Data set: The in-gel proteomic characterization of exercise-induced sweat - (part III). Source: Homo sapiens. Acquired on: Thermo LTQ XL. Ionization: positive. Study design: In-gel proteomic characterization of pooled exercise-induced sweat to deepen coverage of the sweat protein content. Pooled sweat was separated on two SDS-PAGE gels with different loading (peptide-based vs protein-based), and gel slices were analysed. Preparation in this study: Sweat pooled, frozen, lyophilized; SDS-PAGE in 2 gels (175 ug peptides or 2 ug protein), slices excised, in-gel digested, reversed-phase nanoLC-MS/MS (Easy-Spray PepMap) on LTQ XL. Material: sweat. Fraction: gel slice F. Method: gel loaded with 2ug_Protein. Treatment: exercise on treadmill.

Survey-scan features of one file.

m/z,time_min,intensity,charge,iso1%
513.917,9.14,8.2e2,-,-
678.839,9.27,1.5e3,-,-
427.018,9.27,1.3e3,-,-
836.847,9.27,1.2e3,-,-
417.885,9.27,9.6e2,-,-
491.875,9.27,9.4e2,-,-
606.902,9.27,9.2e2,-,-
501.991,9.27,7.1e2,-,-
578.834,9.41,1.3e3,-,-
576.918,9.41,8.3e2,-,-
732.897,9.41,8.0e2,-,-
460.870,9.54,2.2e3,-,-
384.961,9.54,1.0e3,-,-
965.250,9.54,1.0e3,-,-
856.802,9.54,7.9e2,-,-
556.887,9.68,1.0e3,-,-
737.850,9.68,9.9e2,-,-
564.969,9.81,3.7e3,-,-
459.915,9.81,2.5e3,-,-
394.918,9.81,1.1e3,-,-
618.855,9.81,9.3e2,-,-
927.842,9.81,9.2e2,-,-
407.931,9.81,8.8e2,-,-
433.047,9.81,8.7e2,-,-
426.971,9.81,7.1e2,-,-
434.905,9.95,6.7e3,-,-
614.869,9.95,2.2e3,-,-
451.931,9.95,1.6e3,-,-
350.986,9.95,1.3e3,-,-
498.896,9.95,1.1e3,-,-
613.830,9.95,9.8e2,-,-
682.878,10.08,6.5e3,-,-
438.965,10.08,2.6e3,-,-
595.894,10.08,1.5e3,-,-
498.953,10.08,1.3e3,-,-
863.849,10.08,8.2e2,-,-
402.972,10.21,1.9e3,-,-
471.987,10.21,1.6e3,-,-
473.886,10.21,1.5e3,-,-
371.118,10.21,1.0e3,-,-
